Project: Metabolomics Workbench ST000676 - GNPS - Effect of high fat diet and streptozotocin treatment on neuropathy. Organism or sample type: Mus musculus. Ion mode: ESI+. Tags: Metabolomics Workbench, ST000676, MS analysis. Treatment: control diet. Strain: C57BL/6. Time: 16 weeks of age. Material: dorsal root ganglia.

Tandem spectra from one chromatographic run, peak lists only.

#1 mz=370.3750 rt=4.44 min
'59.063','37'; '254.289','12'; '282.309','20'; '310.320','6'; '312.327','51'; '314.332','8'; '328.320','19'; '328.342','7'; '335.324','7'; '352.313','13'; '352.355','100'; '352.393','24'; '353.261','12'; '353.344','37'

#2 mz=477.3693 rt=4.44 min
'59.064','20'; '271.320','2'; '285.337','2'; '315.908','1'; '376.282','7'; '391.289','3'; '417.327','2'; '436.308','3'; '436.333','3'; '459.291','2'; '459.391','2'; '459.408','3'; '460.290','5'; '477.369','100'

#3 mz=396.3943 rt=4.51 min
'59.063','96'; '270.312','4'; '295.196','3'; '303.307','2'; '336.372','2'; '338.334','7'; '338.355','4'; '354.345','2'; '378.382','3'; '379.321','2'; '379.361','4'; '396.396','100'

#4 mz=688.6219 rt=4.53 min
'149.025','2'; '270.315','32'; '279.171','3'; '298.304','4'; '298.346','100'; '391.275','3'; '391.285','2'; '392.284','3'; '393.289','3'; '688.621','89'

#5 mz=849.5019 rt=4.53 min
'269.232','2'; '293.220','3'; '311.237','2'; '385.274','81'; '387.300','2'; '831.462','6'; '831.514','10'; '849.510','100'

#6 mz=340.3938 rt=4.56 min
'70.068','2'; '254.284','100'; '280.299','9'; '284.294','4'; '296.297','2'; '298.310','56'; '340.394','36'

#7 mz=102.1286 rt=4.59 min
'58.068','2'; '60.047','100'; '60.084','25'; '84.085','2'; '102.128','97'

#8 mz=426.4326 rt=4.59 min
'58.067','6'; '101.106','9'; '109.100','4'; '296.332','100'; '298.311','9'; '326.340','8'; '327.336','7'; '338.347','10'; '391.392','2'; '408.354','2'; '408.419','5'; '409.323','4'; '409.352','5'; '409.407','40'

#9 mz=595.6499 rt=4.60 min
'104.104','3'; '184.076','2'; '270.314','100'; '284.328','21'; '298.315','6'; '336.239','3'; '495.287','2'; '577.422','5'; '577.459','2'; '577.474','5'; '578.459','24'

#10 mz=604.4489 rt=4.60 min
'132.138','24'; '279.085','2'; '279.154','2'; '326.340','100'; '604.448','45'

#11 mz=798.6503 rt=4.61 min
'326.340','79'; '361.191','4'; '391.282','2'; '417.254','5'; '473.316','15'; '798.649','100'

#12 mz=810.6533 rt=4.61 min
'338.341','17'; '338.376','42'; '354.247','8'; '361.193','7'; '372.260','6'; '373.268','6'; '389.274','4'; '390.270','7'; '391.272','6'; '417.260','18'; '473.317','60'; '631.514','6'; '775.542','7'; '810.644','100'

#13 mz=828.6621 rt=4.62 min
'254.284','2'; '338.336','3'; '354.406','16'; '355.409','26'; '356.351','100'; '356.416','10'; '473.323','3'; '531.363','3'; '828.651','43'

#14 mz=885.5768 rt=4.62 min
'385.273','40'; '386.276','43'; '413.266','19'; '495.299','77'; '560.420','4'; '832.493','4'; '850.507','11'; '868.521','20'; '885.565','100'

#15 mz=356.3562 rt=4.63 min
'59.051','2'; '59.063','13'; '142.122','1'; '252.267','2'; '254.286','4'; '268.258','1'; '270.280','3'; '298.306','5'; '304.310','2'; '322.327','1'; '338.342','9'; '338.368','2'; '339.343','16'; '356.354','100'

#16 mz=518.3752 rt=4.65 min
'249.073','5'; '305.132','9'; '361.195','33'; '381.308','2'; '417.258','38'; '441.322','2'; '473.317','81'; '518.374','100'

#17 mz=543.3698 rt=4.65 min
'69.043','1'; '71.062','23'; '125.070','1'; '153.111','2'; '525.376','4'; '543.372','100'

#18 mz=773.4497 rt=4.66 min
'301.140','7'; '495.299','100'; '773.448','56'

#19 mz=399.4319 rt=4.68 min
'88.076','3'; '88.113','100'; '102.129','8'; '175.014','3'; '255.191','6'; '298.310','18'; '323.336','7'; '338.964','7'; '341.359','4'; '381.321','2'; '381.393','2'; '382.316','7'; '382.392','4'; '399.434','39'

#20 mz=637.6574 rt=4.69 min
'312.334','6'; '326.292','8'; '326.343','71'; '326.368','7'; '326.386','6'; '340.348','5'; '340.398','5'; '352.252','6'; '509.192','12'; '565.249','12'; '584.491','4'; '620.492','24'; '621.306','100'; '637.657','22'

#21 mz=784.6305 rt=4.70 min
'184.072','9'; '285.250','6'; '305.134','8'; '361.186','17'; '361.203','6'; '417.249','21'; '417.267','13'; '473.320','100'; '489.317','6'; '595.465','8'; '599.490','6'; '643.529','9'; '683.236','7'; '784.620','66'

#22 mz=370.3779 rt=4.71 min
'59.063','100'; '113.058','6'; '227.117','10'; '265.165','10'; '282.318','50'; '298.311','26'; '312.318','29'; '312.334','13'; '335.327','11'; '335.353','5'; '352.390','61'; '353.181','11'; '353.240','8'; '353.340','46'

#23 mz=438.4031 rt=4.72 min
'59.064','86'; '150.025','31'; '217.061','30'; '262.060','33'; '285.161','35'; '348.321','77'; '378.144','100'; '380.343','25'; '393.302','51'; '397.281','61'; '397.301','60'; '421.310','63'; '421.356','100'; '438.397','72'

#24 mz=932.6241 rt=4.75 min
'270.314','3'; '312.323','10'; '312.356','2'; '312.371','2'; '509.191','2'; '621.304','68'; '672.500','4'; '872.497','3'; '932.634','100'

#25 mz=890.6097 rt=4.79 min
'270.315','72'; '418.361','2'; '506.237','5'; '705.570','5'; '770.715','2'; '803.551','2'; '828.821','2'; '830.986','2'; '832.506','2'; '872.428','2'; '890.615','100'

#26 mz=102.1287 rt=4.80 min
'57.074','2'; '58.067','2'; '60.047','100'; '60.084','25'; '102.128','100'

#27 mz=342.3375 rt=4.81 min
'282.315','2'; '301.139','100'; '324.325','15'; '324.364','3'; '325.301','2'; '342.337','27'

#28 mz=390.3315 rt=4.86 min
'88.111','4'; '149.026','9'; '167.032','3'; '254.188','4'; '255.204','3'; '320.296','12'; '349.320','5'; '354.254','7'; '355.275','4'; '355.292','4'; '372.252','11'; '373.237','3'; '373.319','8'; '390.335','100'

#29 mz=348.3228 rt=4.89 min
'98.983','4'; '113.062','2'; '123.081','2'; '176.991','5'; '239.237','3'; '254.990','2'; '281.246','2'; '313.262','4'; '313.279','12'; '330.250','2'; '331.000','8'; '331.160','3'; '331.283','15'; '348.326','100'

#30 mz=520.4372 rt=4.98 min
'88.111','8'; '88.118','7'; '102.121','6'; '102.127','17'; '130.158','14'; '133.085','14'; '221.136','8'; '264.268','50'; '300.330','53'; '503.308','6'; '503.339','84'; '503.384','6'; '520.438','100'

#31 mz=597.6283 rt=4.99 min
'298.311','100'; '300.325','45'; '597.629','31'

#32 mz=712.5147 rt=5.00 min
'88.116','14'; '300.320','23'; '301.337','7'; '322.345','11'; '414.266','9'; '659.514','3'; '712.517','100'

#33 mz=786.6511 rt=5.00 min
'300.326','24'; '319.146','1'; '375.210','8'; '431.272','11'; '487.331','34'; '786.649','100'

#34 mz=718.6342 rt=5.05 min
'184.073','36'; '185.073','5'; '300.324','100'; '603.538','13'; '700.511','2'; '718.629','90'

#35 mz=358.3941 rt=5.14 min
'229.043','3'; '254.285','10'; '256.301','13'; '256.966','3'; '272.293','10'; '338.378','6'; '339.376','4'; '340.384','100'; '341.092','35'; '341.224','3'; '341.365','17'

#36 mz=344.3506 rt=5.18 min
'98.985','6'; '152.060','5'; '174.992','8'; '233.038','7'; '250.995','9'; '282.313','13'; '282.334','5'; '303.150','7'; '326.996','6'; '327.010','12'; '327.079','100'; '327.207','7'; '327.357','8'; '344.352','59'

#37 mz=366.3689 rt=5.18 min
'88.113','100'; '279.094','3'; '284.289','2'; '366.372','26'

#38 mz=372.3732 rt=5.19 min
'59.066','1'; '60.051','1'; '85.064','1'; '129.056','1'; '130.062','1'; '165.064','1'; '270.306','1'; '283.317','3'; '284.318','4'; '298.307','7'; '354.354','2'; '354.371','7'; '355.112','15'; '372.376','100'

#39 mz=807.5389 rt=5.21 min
'184.074','7'; '262.257','12'; '263.253','7'; '529.510','7'; '547.520','17'; '547.553','4'; '623.501','12'; '666.521','3'; '708.582','8'; '709.580','100'; '727.592','28'; '747.477','3'; '789.530','6'; '790.532','7'

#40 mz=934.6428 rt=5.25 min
'415.176','4'; '471.237','5'; '527.299','9'; '581.240','4'; '583.363','2'; '619.292','2'; '637.304','7'; '675.355','4'; '693.364','11'; '731.414','7'; '749.420','21'; '805.485','5'; '861.550','3'; '934.640','100'

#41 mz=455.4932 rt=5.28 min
'88.113','26'; '284.291','3'; '368.389','100'; '413.262','5'; '413.278','2'; '414.269','41'; '437.408','2'; '455.498','37'

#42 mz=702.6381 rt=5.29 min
'184.073','80'; '185.076','14'; '312.363','100'; '684.556','4'

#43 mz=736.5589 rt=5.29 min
'184.073','18'; '283.274','3'; '312.368','8'; '368.367','2'; '424.381','3'; '425.378','2'; '551.497','4'; '678.508','100'; '719.575','2'

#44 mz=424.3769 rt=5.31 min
'239.154','3'; '282.314','19'; '298.310','3'; '312.320','3'; '312.351','6'; '364.391','14'; '364.410','3'; '366.370','2'; '382.374','4'; '406.420','2'; '407.354','6'; '407.383','6'; '407.405','3'; '424.380','100'

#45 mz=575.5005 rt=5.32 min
'59.063','1'; '83.083','1'; '95.091','2'; '149.023','14'; '150.024','1'; '205.083','4'; '205.096','2'; '206.086','2'; '279.158','19'; '279.185','1'; '280.159','19'; '419.220','2'; '558.383','1'; '575.501','100'

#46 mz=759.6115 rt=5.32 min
'184.074','37'; '185.081','4'; '312.359','36'; '313.364','22'; '341.404','3'; '368.404','5'; '369.391','8'; '573.479','4'; '574.484','15'; '574.510','7'; '575.520','7'; '701.482','5'; '701.558','100'; '759.607','67'

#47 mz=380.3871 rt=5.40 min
'60.083','2'; '100.077','2'; '102.129','37'; '127.097','1'; '149.025','2'; '195.126','1'; '251.042','1'; '284.294','2'; '284.331','1'; '298.314','6'; '362.370','3'; '363.217','3'; '363.318','2'; '380.389','100'

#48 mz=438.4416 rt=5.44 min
'104.035','22'; '151.027','13'; '155.141','13'; '173.036','38'; '239.155','17'; '378.133','49'; '380.373','21'; '380.395','100'; '397.300','22'; '420.388','30'; '420.432','44'; '421.348','33'; '421.363','44'; '421.406','74'

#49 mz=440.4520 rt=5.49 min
'59.065','7'; '83.086','3'; '180.981','3'; '198.993','3'; '240.229','3'; '282.312','2'; '340.363','7'; '354.381','4'; '382.402','18'; '422.433','30'; '423.319','2'; '423.332','8'; '423.419','21'; '440.449','100'

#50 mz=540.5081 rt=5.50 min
'59.064','19'; '88.113','4'; '165.092','14'; '235.093','1'; '253.105','5'; '312.363','6'; '326.378','21'; '380.382','5'; '453.437','7'; '482.265','4'; '482.470','7'; '523.317','2'; '523.430','9'; '540.508','100'

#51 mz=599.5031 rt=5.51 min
'203.183','2'; '313.259','1'; '313.275','2'; '599.504','100'

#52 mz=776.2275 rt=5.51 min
'223.065','5'; '266.999','7'; '281.050','11'; '297.082','8'; '355.071','29'; '371.102','27'; '429.091','12'; '445.119','21'; '503.100','8'; '519.139','5'; '593.450','21'; '717.454','7'; '741.206','10'; '776.234','100'

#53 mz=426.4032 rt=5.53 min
'59.062','92'; '155.068','16'; '282.319','98'; '296.335','16'; '326.342','46'; '338.384','23'; '340.358','29'; '368.357','100'; '408.402','32'; '408.425','60'; '408.447','32'; '409.299','29'; '409.378','19'; '409.402','79'

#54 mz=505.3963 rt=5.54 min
'59.065','29'; '488.321','2'; '505.401','100'

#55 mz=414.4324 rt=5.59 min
'59.063','19'; '60.066','9'; '88.114','9'; '189.014','7'; '271.154','4'; '301.137','10'; '302.144','22'; '354.374','34'; '355.376','68'; '396.408','9'; '397.305','16'; '397.367','15'; '397.394','8'; '414.432','100'

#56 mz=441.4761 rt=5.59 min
'88.114','100'; '102.129','3'; '285.299','2'; '340.357','6'; '354.373','27'; '383.408','4'; '423.420','2'; '424.421','3'; '441.475','93'

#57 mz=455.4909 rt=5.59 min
'88.114','9'; '101.106','3'; '102.129','30'; '302.149','2'; '325.360','2'; '354.370','100'; '356.382','4'; '368.340','5'; '382.406','9'; '413.267','4'; '414.270','45'; '455.495','39'

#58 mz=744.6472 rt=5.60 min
'308.294','2'; '354.372','100'; '391.279','4'; '685.487','3'; '744.646','28'

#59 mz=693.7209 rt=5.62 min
'184.073','44'; '185.078','7'; '282.278','4'; '312.354','3'; '340.360','4'; '354.373','100'; '368.359','3'; '413.269','4'; '414.269','4'; '415.272','4'; '550.494','3'; '578.517','6'; '676.519','3'; '693.729','29'

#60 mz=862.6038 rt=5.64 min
'184.073','9'; '585.524','17'; '677.549','34'; '782.532','2'; '802.536','3'; '804.553','100'; '845.557','8'

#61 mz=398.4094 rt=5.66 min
'59.066','100'; '69.078','24'; '310.333','51'; '339.374','36'; '370.410','74'; '380.395','56'; '380.414','75'; '381.333','38'; '381.363','94'

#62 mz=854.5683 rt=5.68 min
'184.073','13'; '577.518','28'; '837.548','4'; '854.565','100'

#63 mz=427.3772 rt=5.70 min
'59.066','19'; '139.114','21'; '185.115','92'; '283.322','25'; '297.233','8'; '315.256','5'; '326.337','42'; '368.373','29'; '368.410','6'; '371.370','22'; '409.415','9'; '410.368','12'; '410.422','15'; '427.383','100'

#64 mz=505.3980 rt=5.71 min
'59.064','12'; '59.071','3'; '59.077','2'; '166.100','4'; '282.316','2'; '283.308','6'; '418.369','5'; '429.387','14'; '447.398','20'; '447.418','5'; '505.404','100'

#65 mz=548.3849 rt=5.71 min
'104.997','6'; '251.043','6'; '270.324','5'; '273.180','7'; '282.323','8'; '307.112','12'; '363.168','40'; '419.240','34'; '472.418','65'; '475.292','100'; '490.422','44'; '531.401','44'; '531.420','11'; '548.381','6'

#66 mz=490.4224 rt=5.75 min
'282.317','35'; '298.343','3'; '299.351','4'; '324.326','10'; '472.413','86'; '490.422','100'

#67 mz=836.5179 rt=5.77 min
'651.534','100'; '695.496','18'; '738.610','3'

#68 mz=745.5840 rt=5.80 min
'184.074','15'; '194.999','2'; '298.340','3'; '299.350','3'; '308.293','6'; '354.376','2'; '354.421','1'; '355.377','1'; '600.502','2'; '602.512','6'; '727.588','1'; '728.532','2'; '728.560','3'; '745.575','100'

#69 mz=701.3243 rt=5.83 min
'184.073','25'; '263.236','3'; '521.507','2'; '539.522','2'; '575.497','100'

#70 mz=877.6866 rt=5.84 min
'184.072','20'; '264.266','3'; '577.515','3'; '600.553','7'; '600.578','4'; '604.549','5'; '605.537','3'; '703.575','91'; '762.624','36'; '780.629','15'; '819.579','17'; '860.557','3'; '860.591','24'; '877.678','100'

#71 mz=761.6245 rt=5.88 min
'184.073','30'; '185.074','2'; '576.512','4'; '577.517','4'; '620.532','6'; '703.571','100'

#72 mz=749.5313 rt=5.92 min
'166.066','3'; '184.075','59'; '185.079','9'; '298.348','9'; '422.404','4'; '577.522','100'; '623.485','3'; '623.508','6'

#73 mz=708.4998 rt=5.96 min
'125.000','4'; '184.073','100'; '185.076','47'; '186.078','24'; '706.280','7'

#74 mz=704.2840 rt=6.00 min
'125.000','3'; '184.073','100'; '185.076','15'; '686.564','4'

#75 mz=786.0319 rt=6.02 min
'184.075','45'; '185.078','14'; '207.999','15'; '262.063','6'; '578.509','14'; '600.500','9'; '601.520','100'; '603.518','7'; '644.526','6'; '645.485','22'; '725.559','22'; '743.437','9'; '782.575','10'; '786.036','14'

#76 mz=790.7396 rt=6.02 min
'184.073','12'; '369.352','7'; '404.388','3'; '603.534','15'; '604.537','20'; '605.540','100'; '649.512','5'; '732.552','100'

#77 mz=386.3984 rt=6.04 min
'85.067','1'; '135.119','1'; '147.119','1'; '161.131','1'; '175.153','1'; '215.179','1'; '282.318','12'; '284.333','18'; '295.205','1'; '300.326','19'; '338.379','1'; '368.387','31'; '369.352','12'; '386.397','100'

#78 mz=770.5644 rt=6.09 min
'184.074','13'; '627.539','3'; '629.536','1'; '629.564','1'; '711.429','4'; '768.105','1'; '770.561','100'

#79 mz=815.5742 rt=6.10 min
'184.074','16'; '628.536','5'; '629.547','16'; '630.551','100'; '673.520','7'; '674.520','95'; '732.555','7'; '806.567','90'; '807.572','82'

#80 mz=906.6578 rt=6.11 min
'629.548','100'; '806.569','3'; '889.577','16'

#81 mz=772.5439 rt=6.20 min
'290.285','1'; '336.291','5'; '339.289','29'; '385.273','22'; '388.259','11'; '434.264','2'; '506.285','1'; '508.283','2'; '587.539','3'; '631.507','8'; '754.522','2'; '772.535','100'

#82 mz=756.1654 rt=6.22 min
'146.988','2'; '184.075','33'; '264.270','34'; '558.538','2'; '558.571','13'; '576.540','2'; '576.571','36'; '594.564','4'; '615.537','20'; '696.450','9'; '697.469','7'; '738.627','100'

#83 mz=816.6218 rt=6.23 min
'184.073','11'; '630.554','2'; '631.552','14'; '758.567','100'; '816.612','27'

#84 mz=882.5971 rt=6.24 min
'184.073','10'; '605.549','48'; '782.571','5'; '865.576','6'; '882.598','100'

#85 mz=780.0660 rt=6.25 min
'146.984','6'; '184.073','36'; '594.545','21'; '597.479','24'; '597.503','6'; '623.505','50'; '624.483','8'; '624.530','6'; '721.478','64'; '721.558','26'; '758.567','86'; '759.579','100'; '760.556','22'; '760.567','12'

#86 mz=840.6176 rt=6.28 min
'655.566','9'; '699.534','100'; '782.570','17'

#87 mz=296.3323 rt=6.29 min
'121.028','2'; '149.023','100'; '205.085','16'; '279.158','16'; '296.330','14'

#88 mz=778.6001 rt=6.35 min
'184.073','99'; '313.276','6'; '579.533','18'; '581.514','6'; '591.541','8'; '592.542','17'; '593.540','100'; '603.536','10'; '605.529','5'; '623.497','16'; '637.520','9'; '720.544','35'; '720.570','22'; '776.065','7'

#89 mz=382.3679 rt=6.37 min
'60.046','1'; '282.318','46'; '296.330','2'; '312.327','7'; '322.340','5'; '340.343','2'; '340.359','13'; '382.369','100'

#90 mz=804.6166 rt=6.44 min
'184.074','20'; '605.552','98'; '745.470','3'; '746.568','100'

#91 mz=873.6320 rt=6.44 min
'184.074','3'; '269.097','3'; '531.275','2'; '605.549','100'; '613.560','4'; '649.517','3'; '688.632','6'; '744.563','4'; '762.595','2'; '784.571','5'; '786.586','3'; '791.616','4'; '793.673','5'; '873.634','72'
